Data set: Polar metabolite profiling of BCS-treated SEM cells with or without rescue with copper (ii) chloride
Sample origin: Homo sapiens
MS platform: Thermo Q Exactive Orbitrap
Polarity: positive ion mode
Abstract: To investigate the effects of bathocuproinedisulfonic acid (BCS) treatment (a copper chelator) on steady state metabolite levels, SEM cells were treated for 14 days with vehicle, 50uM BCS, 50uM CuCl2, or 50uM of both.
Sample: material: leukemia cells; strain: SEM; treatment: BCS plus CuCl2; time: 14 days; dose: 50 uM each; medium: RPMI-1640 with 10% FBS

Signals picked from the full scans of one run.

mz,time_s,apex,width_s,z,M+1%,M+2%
448.047,603,2.2e5,10,-,-,-
251.046,603,2.2e5,332,-,-,-
378.067,603,1.6e5,15,-,-,-
379.106,603,1.5e5,9,-,-,-
290.269,603,1.4e5,157,-,-,-
215.066,603,1.2e5,25,-,-,-
188.055,603,1.2e5,13,-,-,-
123.080,603,1.0e5,210,-,-,-
121.966,603,8.2e4,84,-,-,-
285.119,603,7.7e4,9,-,-,-
161.129,605,1.9e5,18,-,-,-
238.092,605,1.7e5,25,-,-,-
203.175,605,1.6e5,126,-,-,-
549.034,605,1.4e5,15,-,-,-
142.050,605,1.2e5,36,-,-,-
506.256,605,1.1e5,25,-,-,-
118.065,605,8.9e4,105,-,-,-
116.107,605,8.8e4,36,-,-,-
178.123,605,8.5e4,115,-,-,-
435.218,605,8.0e4,13,-,-,-
163.071,605,7.9e4,19,-,-,-
172.170,605,7.1e4,33,-,-,-
198.185,605,7.0e4,195,-,-,-
489.114,606,1.7e5,10,-,-,-
270.045,606,1.6e5,19,-,-,-
271.104,606,1.0e5,36,-,-,-
289.103,606,9.6e4,7,-,-,-
284.032,606,9.5e4,21,-,-,-
129.139,606,8.8e4,7,-,-,-
421.321,606,8.3e4,33,-,-,-
457.303,606,7.6e4,57,-,-,-
192.087,606,7.5e4,37,-,-,-
158.154,607,7.1e5,532,-,-,-
320.108,607,5.0e5,10,-,-,-
260.076,607,3.3e5,13,-,-,-
192.050,607,3.1e5,21,-,-,-
210.061,607,2.9e5,18,-,-,-
278.087,607,1.8e5,15,-,-,-
518.256,607,1.8e5,98,-,-,-
273.119,607,1.4e5,13,-,-,-
264.071,607,1.4e5,16,-,-,-
441.269,607,1.4e5,30,-,-,-
302.243,607,1.2e5,52,-,-,-
445.381,607,1.2e5,27,-,-,-
129.147,607,1.1e5,64,-,-,-
171.076,607,1.1e5,25,-,-,-
332.044,607,1.1e5,12,-,-,-
237.196,607,1.1e5,209,-,-,-
294.115,607,1.1e5,25,-,-,-
178.071,607,1.1e5,18,-,-,-
347.096,607,1.0e5,15,-,-,-
399.109,607,1.0e5,7,-,-,-
173.165,607,8.3e4,51,-,-,-
97.991,607,7.5e4,9,-,-,-
144.102,607,7.4e4,6,-,-,-
247.045,607,7.0e4,6,-,-,-
370.166,607,6.5e4,9,-,-,-
245.113,609,8.1e5,13,1,13,-
120.066,609,7.6e5,16,-,-,-
722.505,609,2.1e5,132,-,-,-
130.123,609,1.4e5,19,-,-,-
664.454,609,9.2e4,9,-,-,-
213.087,609,8.1e4,40,-,-,-
279.093,609,8.0e4,86,-,-,-
112.076,609,7.9e4,145,-,-,-
137.071,609,7.5e4,18,-,-,-
235.056,609,6.8e4,22,-,-,-
200.056,610,1.5e5,52,-,-,-
86.060,610,1.5e5,291,-,-,-
950.703,610,1.4e5,24,-,-,-
297.134,610,1.4e5,66,-,-,-
212.043,610,1.4e5,9,-,-,-
255.009,610,1.1e5,21,-,-,-
233.026,610,1.1e5,13,-,-,-
315.058,610,1.0e5,9,-,-,-
174.998,610,1.0e5,18,-,-,-
72.044,610,9.3e4,27,-,-,-
131.034,610,7.3e4,24,-,-,-
276.195,610,7.0e4,27,-,-,-
212.055,610,6.8e4,49,-,-,-
106.086,610,6.7e4,45,-,-,-
468.015,610,6.5e4,10,-,-,-
102.128,612,7.9e5,162,-,-,-
450.018,612,3.2e5,22,-,-,-
208.081,612,1.2e5,33,-,-,-
248.076,612,1.1e5,25,-,-,-
307.063,612,1.1e5,19,-,-,-
184.095,612,8.0e4,6,-,-,-
262.065,612,7.7e4,9,-,-,-
262.036,612,7.6e4,6,-,-,-
180.087,612,7.2e4,12,-,-,-
191.066,613,3.3e5,19,-,-,-
322.016,613,3.1e5,15,-,-,-
185.056,613,2.5e5,12,-,-,-
791.148,613,1.9e5,10,-,-,-
260.053,613,1.4e5,9,-,-,-
418.004,613,1.0e5,19,-,-,-
491.032,613,9.6e4,10,-,-,-
302.107,613,9.4e4,10,-,-,-
254.012,613,9.3e4,12,-,-,-
813.130,613,8.4e4,12,-,-,-
773.145,613,7.6e4,6,-,-,-
147.080,613,7.0e4,249,-,-,-
166.086,613,6.2e4,9,-,-,-
625.111,615,5.3e5,10,1,18,-
144.066,615,5.1e5,12,-,-,-
405.008,615,4.1e5,12,-,-,-
422.035,615,2.5e5,13,-,-,-
168.065,615,2.2e5,12,-,-,-
255.065,615,1.5e5,12,-,-,-
506.013,615,1.0e5,18,-,-,-
399.993,615,7.5e4,7,-,-,-
480.073,615,7.5e4,9,-,-,-
351.091,615,7.2e4,15,-,-,-
137.096,615,6.9e4,21,-,-,-
245.077,616,4.3e5,24,-,-,-
615.149,616,3.8e5,10,1,27,-
276.118,616,2.8e5,22,-,-,-
652.049,616,2.5e5,15,-,-,-
126.055,616,1.5e5,12,-,-,-
646.041,616,1.5e5,13,-,-,-
426.989,616,1.3e5,10,-,-,-
342.102,616,1.0e5,15,-,-,-
187.080,616,1.0e5,10,-,-,-
472.128,616,8.2e4,27,-,-,-
231.061,616,7.5e4,29,-,-,-
396.197,616,6.4e4,51,-,-,-
324.058,618,2.5e5,9,-,-,-
336.022,618,1.4e5,27,-,-,-
360.112,618,1.2e5,21,-,-,-
183.102,618,8.7e4,492,-,-,-
252.997,618,7.3e4,39,-,-,-
577.088,618,6.3e4,8,-,-,-
233.065,619,1.8e5,14,-,-,-
232.081,619,1.6e5,39,-,-,-
206.066,619,1.2e5,54,-,-,-
215.055,619,1.0e5,14,-,-,-
235.092,621,2.4e5,15,-,-,-
132.121,621,2.0e5,24,-,-,-
365.067,621,1.1e5,35,-,-,-
291.082,621,8.8e4,15,-,-,-
231.097,622,7.0e5,14,1,10,-
277.139,622,2.6e5,11,-,-,-
251.041,622,1.3e5,14,-,-,-
147.092,622,1.2e5,303,-,-,-
190.050,622,1.1e5,514,-,-,-
453.033,622,1.1e5,14,-,-,-
351.042,622,8.9e4,9,-,-,-
664.454,622,6.7e4,86,-,-,-
257.077,624,1.9e5,12,-,-,-
291.949,624,1.5e5,12,-,-,-
187.071,624,1.4e5,14,-,-,-
248.042,624,8.4e4,14,-,-,-
965.093,624,7.8e4,11,-,-,-
289.053,625,1.6e5,12,-,-,-
364.091,625,1.5e5,12,-,-,-
271.027,625,1.4e5,15,-,-,-
190.993,625,1.3e5,11,-,-,-
254.087,625,1.1e5,26,-,-,-
332.975,625,7.1e4,9,-,-,-
219.057,625,6.8e4,24,-,-,-
757.081,627,2.8e5,12,1,26,-
337.087,627,1.4e5,18,-,-,-
284.097,627,8.5e4,27,-,-,-
209.003,628,1.2e5,11,-,-,-
244.045,628,7.5e4,12,-,-,-
137.046,628,7.1e4,8,-,-,-
349.053,630,1.1e5,11,-,-,-
262.103,631,3.2e5,20,-,-,-
391.959,631,9.6e4,17,-,-,-
269.077,633,2.1e5,11,-,-,-
162.009,633,8.3e4,27,-,-,-
243.058,633,8.1e4,9,-,-,-
146.165,634,6.9e5,27,-,-,-
221.077,634,4.5e5,15,-,-,-
179.035,634,1.5e5,18,-,-,-
129.139,634,1.2e5,20,-,-,-
216.098,634,9.7e4,18,-,-,-
181.034,634,7.4e4,9,-,-,-
232.140,636,3.0e5,15,-,-,-
259.042,636,1.8e5,11,-,-,-
268.103,636,8.8e4,18,-,-,-
370.166,636,6.9e4,33,-,-,-
248.124,637,3.5e5,21,-,-,-
241.032,637,1.9e5,12,-,-,-
398.056,637,1.1e5,12,-,-,-
415.084,637,9.7e4,18,-,-,-
246.060,637,8.9e4,20,-,-,-
208.058,637,7.8e4,9,-,-,-
230.066,639,8.1e5,47,1,9,-
270.148,639,7.9e5,21,1,9,-
222.061,639,5.3e5,12,-,-,-
281.029,639,4.7e5,12,-,-,-
229.043,639,3.2e5,12,-,-,-
206.077,639,2.5e5,17,-,-,-
357.054,639,2.4e5,11,-,-,-
263.054,639,2.0e5,14,-,-,-
110.024,639,2.0e5,11,-,-,-
176.055,639,1.5e5,14,-,-,-
127.050,639,1.4e5,12,-,-,-
